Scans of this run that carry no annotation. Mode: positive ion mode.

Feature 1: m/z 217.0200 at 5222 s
199.1216|1.00
175.9631|0.73
157.1602|0.72
155.0649|0.52
173.1118|0.49
175.0213|0.21
161.1295|0.12
159.2045|0.11
111.1325|0.10
172.1882|0.10
200.1057|0.07
147.1821|0.07
158.0466|0.07
171.2085|0.06

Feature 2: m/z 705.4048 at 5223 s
259.0651|1.00
184.0734|0.82
327.0775|0.17
123.0417|0.15
469.3315|0.14
181.0831|0.11
195.0982|0.11
253.1424|0.10
185.0771|0.09
453.2200|0.08
693.4766|0.06
512.6525|0.06
425.2584|0.06
503.3242|0.06

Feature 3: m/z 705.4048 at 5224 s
469.3242|1.00
259.0015|0.61
687.6089|0.19
645.5267|0.12
579.4543|0.09
183.9802|0.04
688.6779|0.04
575.5026|0.03
559.6748|0.03
631.3593|0.03
617.4802|0.03
647.5247|0.03
620.5441|0.02
511.4983|0.02

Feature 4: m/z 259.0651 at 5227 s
241.1576|1.00
217.0003|0.67
242.1091|0.67
199.1190|0.45
203.2300|0.22
161.1185|0.16
156.9362|0.15
212.8835|0.14
185.1503|0.13
227.1365|0.12
216.1590|0.09
218.0572|0.09
149.0261|0.09
201.1897|0.09

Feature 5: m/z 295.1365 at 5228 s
237.0869|1.00
277.1797|0.81
235.0429|0.16
259.2565|0.11
149.0680|0.09
253.1278|0.07
123.0503|0.06
221.1166|0.05
249.1759|0.05
179.0714|0.05
207.1124|0.04
263.2692|0.04
278.2032|0.04
159.0184|0.04

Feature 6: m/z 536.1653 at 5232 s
299.0620|1.00
281.0514|0.76
149.0449|0.54
415.0369|0.44
344.9764|0.21
417.8575|0.16
359.0288|0.15
476.8705|0.14
221.0844|0.13
167.0555|0.12
223.0634|0.10
341.0182|0.08
239.0949|0.06
326.9659|0.05

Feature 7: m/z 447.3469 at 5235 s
289.0881|1.00
141.0801|0.65
307.1369|0.31
85.1091|0.17
99.0616|0.14
148.9941|0.06
431.1076|0.02

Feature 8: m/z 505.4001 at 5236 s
487.3365|1.00
445.4162|0.34
447.2201|0.30
488.3432|0.20
417.3213|0.18
496.7337|0.13
443.4026|0.12
459.2483|0.08
470.3987|0.07
431.1971|0.07
448.0333|0.07
429.4147|0.06
461.4572|0.06
357.3062|0.06

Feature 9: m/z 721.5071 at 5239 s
184.0733|1.00
185.0773|0.16
123.0414|0.05
100.1124|0.04
211.0939|0.04
156.1208|0.04
438.6757|0.03
646.2553|0.03
668.6684|0.03
356.6779|0.03
282.8611|0.03
454.3081|0.03
492.5330|0.03
168.8928|0.03

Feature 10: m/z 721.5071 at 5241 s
661.5344|1.00
703.6372|0.82
184.1059|0.54
663.5079|0.34
597.5569|0.28
591.4239|0.26
647.5339|0.24
704.4126|0.22
485.4403|0.20
533.4073|0.19
473.2975|0.18
635.3783|0.17
685.6106|0.15
675.7050|0.15

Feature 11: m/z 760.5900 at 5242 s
184.0173|1.00
742.5521|0.21
281.1090|0.15
743.5929|0.13
505.1600|0.12
504.2690|0.07
431.2096|0.07
283.0618|0.06
282.0944|0.05
503.2281|0.05
619.7468|0.05
700.7426|0.05
430.1473|0.05
702.7288|0.04

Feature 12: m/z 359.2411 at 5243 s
341.2196|1.00
342.1840|0.49
299.0300|0.45
271.1583|0.27
210.9793|0.18
285.1761|0.18
313.1385|0.18
123.0765|0.16
303.3072|0.15
317.0775|0.15
323.2425|0.14
301.3017|0.13
137.0548|0.11
197.0540|0.11

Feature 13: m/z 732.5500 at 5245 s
183.9970|1.00
714.7612|0.22
715.6335|0.17
672.6313|0.08
714.0490|0.05
674.5566|0.04
673.4976|0.04
591.6119|0.04
496.4980|0.03
658.5471|0.02
696.5969|0.02

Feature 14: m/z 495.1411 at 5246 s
259.0651|1.00
439.2034|0.23
383.1407|0.10
327.0784|0.02

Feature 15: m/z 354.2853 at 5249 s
103.0496|1.00
175.0430|0.67
337.2250|0.32
336.3665|0.07

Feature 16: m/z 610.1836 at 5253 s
355.0703|1.00
285.0101|0.28
221.0844|0.27
299.0621|0.20
149.0450|0.17
281.0514|0.14
239.0950|0.14
400.9853|0.12
283.2637|0.10
415.0367|0.10
418.9965|0.06
344.9778|0.05
266.9994|0.04
167.0554|0.04

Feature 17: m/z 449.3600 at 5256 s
291.1062|1.00
290.1269|0.91
431.3502|0.81
141.0984|0.74
142.0849|0.68
289.2157|0.47
309.1763|0.33
308.1764|0.31
389.2958|0.29
85.1069|0.21
99.0768|0.18
391.2593|0.15
143.1015|0.12
432.2256|0.11

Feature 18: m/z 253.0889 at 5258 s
168.9841|1.00
108.9267|0.69
132.9630|0.24
211.0308|0.19
126.9373|0.14
116.9682|0.08
195.0358|0.07
100.1122|0.06
179.0679|0.06
150.9738|0.05
109.1013|0.05
195.0999|0.04
95.0857|0.04
235.1663|0.03

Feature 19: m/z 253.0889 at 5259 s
210.9576|1.00
235.1474|0.46
193.1035|0.18
195.0664|0.18
217.1944|0.11
168.9276|0.07
179.1198|0.05
207.1425|0.05
151.1314|0.04
123.1055|0.04
197.1626|0.03
177.0888|0.03
236.0312|0.03
147.1026|0.03

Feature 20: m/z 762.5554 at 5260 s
663.4818|1.00
183.9866|0.40
744.7388|0.12
607.4984|0.08
664.3079|0.06
745.7484|0.05
702.6478|0.05
577.6785|0.04
743.9277|0.03
621.6177|0.02

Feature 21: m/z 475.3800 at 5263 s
419.2669|1.00
457.3782|0.69
289.1759|0.27
387.2797|0.22
417.3271|0.21
321.3101|0.17
169.1946|0.17
317.2094|0.16
141.1232|0.16
303.2706|0.16
458.3132|0.14
237.1429|0.14
155.0113|0.13
363.1574|0.12

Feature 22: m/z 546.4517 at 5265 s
447.3109|1.00
529.3476|0.33
528.4537|0.20
486.4984|0.04
461.3156|0.04
458.4048|0.03
527.6427|0.03
483.2595|0.03
510.4456|0.02
341.2416|0.02

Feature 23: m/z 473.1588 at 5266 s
195.0361|1.00
237.0831|0.38
116.9681|0.18
417.2205|0.17
267.1208|0.13
103.0755|0.12
361.1578|0.12
296.9421|0.11
255.1201|0.08
181.0837|0.08
123.0420|0.08
325.1621|0.07
195.0985|0.06
209.0782|0.05

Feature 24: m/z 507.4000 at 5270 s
489.4370|1.00
462.4132|0.74
447.3689|0.33
450.0693|0.21
461.4484|0.17
448.4736|0.13
490.5114|0.13
449.3482|0.13
471.3461|0.09
377.3599|0.07
419.3667|0.07
433.3975|0.07
407.3307|0.06
393.3913|0.05

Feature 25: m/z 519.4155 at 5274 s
501.4157|1.00
459.3480|0.26
502.4603|0.22
461.2892|0.19
445.4157|0.15
313.2463|0.12
431.3691|0.10
255.1282|0.09
460.2288|0.09
403.3539|0.09
462.3525|0.07
457.5278|0.07
419.3197|0.07
389.3185|0.06

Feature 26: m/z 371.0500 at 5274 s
195.0361|1.00
116.9682|0.14
329.0080|0.12
310.9974|0.10
268.9502|0.08
353.0442|0.04
192.8976|0.03
159.0151|0.02
106.0864|0.02

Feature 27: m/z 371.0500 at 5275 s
328.9915|1.00
259.1212|0.90
353.0488|0.68
355.0487|0.47
195.0048|0.26
241.1193|0.25
128.9559|0.24
146.9785|0.22
311.1516|0.19
268.2558|0.16
294.9758|0.11
354.1422|0.09
283.1972|0.07
255.1946|0.07

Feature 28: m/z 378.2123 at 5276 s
360.3496|1.00
361.3164|0.44
318.2397|0.29
319.1499|0.16
320.1427|0.16
113.0731|0.15
343.1577|0.13
97.1277|0.12
99.1043|0.11
342.3564|0.11
291.2854|0.11
115.1031|0.10
137.0724|0.10
140.9964|0.09

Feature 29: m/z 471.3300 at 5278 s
453.3557|1.00
411.2118|0.43
271.2745|0.39
339.1972|0.29
413.2046|0.28
330.2708|0.26
454.3426|0.26
331.2397|0.26
383.3370|0.22
437.2944|0.20
281.1549|0.18
397.3569|0.17
270.2310|0.16
325.2055|0.16

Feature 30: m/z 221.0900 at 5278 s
221.0881|1.00
118.9839|0.49
161.0308|0.39
179.0414|0.11
104.9682|0.05
116.9683|0.04
132.9995|0.03
102.9525|0.02
160.9268|0.02
136.9945|0.01
90.9526|0.01

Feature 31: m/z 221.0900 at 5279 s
203.1222|1.00
163.1682|0.27
161.0591|0.25
177.1942|0.18
179.1302|0.18
147.1189|0.13
193.2089|0.12
165.1297|0.12
149.1766|0.10
119.1133|0.07
151.1033|0.07
204.2011|0.05
121.1376|0.05
189.2252|0.04

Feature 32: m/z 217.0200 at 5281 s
199.0582|1.00
157.0493|0.79
173.0432|0.78
176.0098|0.70
155.1149|0.56
175.0822|0.33
158.0164|0.21
129.0892|0.19
200.0912|0.12
185.1090|0.11
147.1254|0.08
189.1932|0.07
181.1690|0.05
159.0261|0.05

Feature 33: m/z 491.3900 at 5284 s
473.3781|1.00
431.3228|0.35
433.5133|0.14
474.3225|0.14
392.3668|0.13
417.3737|0.13
403.4190|0.12
455.2202|0.11
450.0593|0.10
435.3120|0.10
432.7433|0.10
391.2833|0.07
447.3462|0.07
482.8940|0.06

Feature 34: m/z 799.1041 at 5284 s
184.0734|1.00
429.0648|0.31
146.9817|0.23
739.5560|0.15
314.9245|0.12
593.5903|0.10
137.0581|0.08
794.5370|0.08
100.1121|0.07
786.9672|0.07
572.6159|0.07
533.7650|0.07
210.0931|0.07
227.8391|0.06

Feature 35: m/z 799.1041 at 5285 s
739.6234|1.00
781.8507|0.67
740.6812|0.54
780.7245|0.34
184.0134|0.25
755.5314|0.18
738.7172|0.14
657.8125|0.10
741.6852|0.10
711.6016|0.10
782.6293|0.09
669.4906|0.09
756.5372|0.09
429.1848|0.08

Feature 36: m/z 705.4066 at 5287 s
259.0654|1.00
184.0735|0.75
469.3270|0.24
579.3582|0.12
453.2188|0.10
181.0836|0.08
123.0420|0.08
197.0788|0.07
195.0991|0.06
185.0773|0.05
255.1201|0.05
218.1925|0.05
100.1108|0.04
506.3963|0.04

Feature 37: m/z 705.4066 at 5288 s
469.3408|1.00
259.0260|0.57
687.4772|0.23
645.5141|0.13
579.4875|0.08
647.3348|0.06
631.5286|0.04
575.5306|0.04
184.0153|0.04
517.5241|0.03
557.3978|0.02
688.6188|0.02
477.1212|0.02
511.4818|0.02

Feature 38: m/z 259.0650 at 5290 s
217.0897|1.00
241.1420|0.96
199.2035|0.49
156.9904|0.44
242.2363|0.28
187.1638|0.15
149.1650|0.13
229.9907|0.12
203.2089|0.11
175.1313|0.11
231.1738|0.11
107.0237|0.09
200.1833|0.08
201.1608|0.07

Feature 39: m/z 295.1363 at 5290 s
237.1000|1.00
277.1812|0.90
235.0353|0.17
278.1312|0.12
249.2434|0.12
123.0863|0.10
259.2022|0.10
220.9657|0.08
149.0677|0.07
267.2051|0.07
253.1767|0.06
181.2059|0.06
207.0988|0.06
177.0622|0.05

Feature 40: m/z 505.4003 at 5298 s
487.3477|1.00
447.1573|0.25
488.3884|0.24
445.3534|0.18
443.3646|0.15
497.1041|0.14
469.5381|0.08
311.1371|0.07
451.3329|0.07
333.3356|0.07
392.2056|0.06
473.2448|0.05
489.4351|0.05
343.2114|0.05

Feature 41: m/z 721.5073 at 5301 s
184.0734|1.00
185.0774|0.16
329.1570|0.05
255.1209|0.04
100.1121|0.04
195.0292|0.03
222.8788|0.03
703.6063|0.03
375.2439|0.03
477.2049|0.03
286.0333|0.03
519.4033|0.03
175.8915|0.03
238.9299|0.03

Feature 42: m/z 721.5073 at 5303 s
703.5526|1.00
661.5039|0.97
663.5483|0.63
184.0521|0.47
647.5084|0.41
597.5890|0.28
702.8904|0.24
704.2032|0.24
633.5120|0.23
533.4443|0.23
623.6670|0.22
575.5535|0.20
604.5731|0.20
589.5107|0.20

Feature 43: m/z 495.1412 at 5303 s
259.0652|1.00
439.2036|0.21
383.1411|0.11
327.0783|0.03

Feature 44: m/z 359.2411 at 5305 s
341.2534|1.00
342.2641|0.50
299.0896|0.38
123.0593|0.25
300.9978|0.20
277.1603|0.20
197.1170|0.20
317.2759|0.20
237.1295|0.18
271.2122|0.18
211.2306|0.15
285.2487|0.14
247.1865|0.14
313.1655|0.12

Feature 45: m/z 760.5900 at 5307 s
184.0566|1.00
742.7765|0.22
281.0116|0.16
505.1252|0.14
282.0100|0.08
283.1139|0.08
504.1773|0.08
431.1752|0.07
743.5702|0.06
430.1542|0.06
742.0905|0.05
700.6716|0.05
503.2449|0.04
702.7893|0.04

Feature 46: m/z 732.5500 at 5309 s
183.9986|1.00
714.6578|0.18
715.6606|0.18
672.5458|0.07
714.0073|0.05
591.6512|0.04
647.2399|0.03
697.5511|0.03
696.5658|0.02
616.5150|0.02

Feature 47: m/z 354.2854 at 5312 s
103.0650|1.00
175.0848|0.74
337.2576|0.29

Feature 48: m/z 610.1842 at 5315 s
355.0700|1.00
285.0098|0.29
221.0843|0.27
299.0620|0.20
149.0449|0.16
239.0949|0.14
281.0513|0.14
400.9851|0.12
415.0371|0.10
283.2636|0.09
418.9948|0.06
344.9765|0.05
266.9992|0.04
167.0555|0.04

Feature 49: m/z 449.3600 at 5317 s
449.3581|1.00
431.3242|0.07
123.1166|0.07
149.0237|0.06
109.1014|0.05
335.1885|0.03
361.3063|0.03
150.0267|0.03
209.0761|0.03
387.3217|0.03
389.2648|0.03
389.2256|0.02
278.1234|0.02
327.8713|0.02

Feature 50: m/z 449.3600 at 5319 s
291.1210|1.00
290.1615|0.93
141.0310|0.70
431.3298|0.68
142.0792|0.65
289.1918|0.52
309.1594|0.38
389.2734|0.28
308.2002|0.26
99.1282|0.21
391.3578|0.14
143.1382|0.14
433.1714|0.11
413.4673|0.10

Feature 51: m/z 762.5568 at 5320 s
663.4833|1.00
183.9662|0.41
607.4417|0.11
744.7089|0.08
577.6157|0.06
745.6160|0.05
702.6964|0.05
664.1110|0.05
505.3204|0.02
743.7156|0.02
621.5363|0.02

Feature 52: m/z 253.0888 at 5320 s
168.9843|1.00
108.9268|0.71
132.9632|0.22
211.0312|0.21
126.9374|0.14
116.9684|0.08
100.1124|0.08
150.9739|0.06
179.0683|0.06
195.0365|0.05
195.1010|0.04
235.1678|0.04
123.0807|0.04
95.0859|0.04

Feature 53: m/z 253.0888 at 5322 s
210.9941|1.00
235.1675|0.56
195.0679|0.20
193.0379|0.18
217.2708|0.10
169.0069|0.09
179.1430|0.06
207.1945|0.05
137.1347|0.04
197.1559|0.04
165.1872|0.03
181.0631|0.03
111.1509|0.03
175.0758|0.03

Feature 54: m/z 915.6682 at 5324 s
469.3752|1.00
897.8993|0.08
855.8344|0.06
897.1239|0.04
857.6471|0.03
470.1850|0.03
898.6869|0.03

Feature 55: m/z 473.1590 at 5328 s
195.0361|1.00
237.0831|0.41
116.9682|0.21
417.2193|0.18
361.1570|0.15
296.9411|0.13
103.0757|0.12
267.1209|0.09
181.0838|0.07
123.0422|0.06
325.1606|0.06
255.1195|0.06
341.1549|0.06
195.0987|0.05

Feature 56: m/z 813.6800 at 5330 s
184.0082|1.00
795.7087|0.41
628.5881|0.31
753.7329|0.12
754.6985|0.11
755.7695|0.07
673.5615|0.07
756.6469|0.05
728.6136|0.05
796.8091|0.05
771.6221|0.05
751.8552|0.04
725.6783|0.03
630.9384|0.03

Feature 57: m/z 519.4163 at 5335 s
501.4411|1.00
459.2788|0.26
461.3111|0.22
502.3973|0.19
387.2413|0.11
313.1202|0.11
503.2252|0.10
255.0519|0.10
445.3082|0.09
510.8952|0.09
460.2505|0.09
431.4059|0.09
371.2644|0.08
500.4539|0.08

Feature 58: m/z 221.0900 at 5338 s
221.0881|1.00
118.9839|0.47
161.0308|0.37
179.0414|0.11
104.9682|0.05
116.9683|0.04
132.9995|0.03
160.9270|0.02
102.9526|0.02
136.9945|0.01

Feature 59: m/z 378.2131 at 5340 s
360.2779|1.00
361.2221|0.62
318.1526|0.32
319.2025|0.31
343.1131|0.19
97.0698|0.17
342.3664|0.15
113.0812|0.15
320.1108|0.14
99.0407|0.14
293.1690|0.11
276.2504|0.11
321.2317|0.10
304.2868|0.10

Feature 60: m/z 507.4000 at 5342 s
489.3944|1.00
462.3340|0.71
447.3327|0.33
461.4753|0.18
449.4016|0.16
471.3825|0.14
490.3793|0.14
448.3812|0.13
450.0779|0.12
433.2875|0.12
419.3162|0.06
445.5232|0.06
349.2482|0.06
377.3332|0.06

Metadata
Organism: Mus musculus
Acquired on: LTQ Orbitrap Velos
Run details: time: 4 days; method: lipidomics LC-MS/MS positive mode, LTQ Orbitrap Velos; material: lung
Title: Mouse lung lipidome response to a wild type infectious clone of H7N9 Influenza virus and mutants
